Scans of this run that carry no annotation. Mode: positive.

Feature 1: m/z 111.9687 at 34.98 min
70.943 (205), 75.940 (22), 79.998 (23), 88.005 (48), 88.953 (232), 89.003 (369), 93.058 (21), 97.010 (144), 98.008 (999), 104.008 (31), 106.963 (168), 107.013 (193), 111.969 (35)

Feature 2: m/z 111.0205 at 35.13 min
69.071 (26), 78.995 (83), 79.000 (33), 87.005 (49), 88.005 (304), 97.010 (999), 106.015 (225), 111.021 (102)

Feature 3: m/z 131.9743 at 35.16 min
55.935 (34), 62.930 (295), 75.903 (27), 79.000 (52), 86.097 (446), 88.005 (399), 89.002 (142), 90.904 (216), 97.010 (999), 98.008 (388), 100.015 (32), 100.025 (61), 103.956 (26), 106.016 (188), 107.013 (60), 108.914 (39), 115.964 (176), 116.972 (42), 117.960 (41), 118.035 (52), 118.968 (28), 121.966 (389)

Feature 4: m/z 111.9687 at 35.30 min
70.943 (202), 88.005 (23), 88.953 (235), 89.003 (392), 97.010 (79), 98.008 (999), 106.963 (197), 107.013 (240), 111.969 (39)

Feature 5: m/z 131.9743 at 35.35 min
62.930 (262), 75.902 (34), 86.097 (412), 88.005 (374), 89.003 (148), 90.904 (139), 97.010 (999), 98.008 (272), 100.014 (33), 106.015 (188), 107.013 (90), 109.020 (42), 115.964 (155), 116.972 (40), 117.960 (82), 121.966 (302), 122.020 (32), 126.925 (46)

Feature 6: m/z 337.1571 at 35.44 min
50.026 (29), 68.934 (31), 72.938 (37), 75.901 (40), 88.969 (42), 90.948 (72), 108.959 (44), 148.990 (49), 151.021 (53), 179.052 (77), 207.084 (37), 251.073 (60), 253.089 (72), 269.083 (69), 271.099 (375), 273.114 (175), 291.125 (999), 291.155 (72), 296.131 (89), 309.136 (367), 314.142 (420), 328.227 (37)

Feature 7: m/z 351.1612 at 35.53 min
75.903 (54), 75.943 (53), 82.939 (49), 88.944 (48), 129.975 (52), 156.994 (60), 278.733 (56), 349.145 (158), 351.161 (999)

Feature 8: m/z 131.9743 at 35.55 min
60.045 (34), 62.930 (269), 75.902 (32), 78.999 (36), 86.097 (517), 88.005 (428), 89.003 (153), 90.904 (553), 97.010 (999), 98.008 (433), 100.025 (54), 106.015 (204), 107.013 (90), 108.915 (91), 115.965 (198), 117.960 (49), 118.035 (49), 121.966 (336), 122.020 (36), 126.925 (145)

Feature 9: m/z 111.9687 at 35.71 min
51.000 (20), 70.943 (174), 78.976 (22), 88.005 (28), 88.953 (276), 89.002 (395), 90.968 (21), 97.010 (102), 98.008 (999), 102.949 (24), 106.964 (176), 107.013 (199), 111.968 (29)

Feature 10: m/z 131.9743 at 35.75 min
54.081 (29), 60.045 (33), 62.930 (322), 79.000 (37), 85.028 (34), 86.097 (533), 88.005 (539), 89.003 (141), 90.904 (203), 96.096 (29), 97.010 (999), 98.008 (421), 100.014 (34), 100.025 (78), 106.015 (219), 107.013 (54), 109.020 (34), 115.964 (166), 116.973 (62), 117.960 (86), 121.966 (309), 126.925 (82)

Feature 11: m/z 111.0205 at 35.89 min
69.071 (23), 78.995 (71), 79.000 (28), 87.005 (44), 88.005 (488), 96.010 (21), 97.010 (999), 106.015 (208), 111.021 (131)

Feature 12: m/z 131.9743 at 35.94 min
62.930 (259), 69.071 (40), 75.941 (27), 79.000 (51), 79.997 (30), 86.097 (435), 88.005 (334), 89.003 (220), 90.904 (110), 97.010 (999), 98.008 (340), 100.025 (63), 103.101 (28), 103.956 (35), 106.015 (238), 107.013 (72), 115.964 (142), 116.972 (43), 117.960 (75), 121.966 (286), 122.020 (33), 126.925 (52)

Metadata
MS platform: Q Exactive
Material: sewage sludge
Method: iterative inclusion list acquisition
Data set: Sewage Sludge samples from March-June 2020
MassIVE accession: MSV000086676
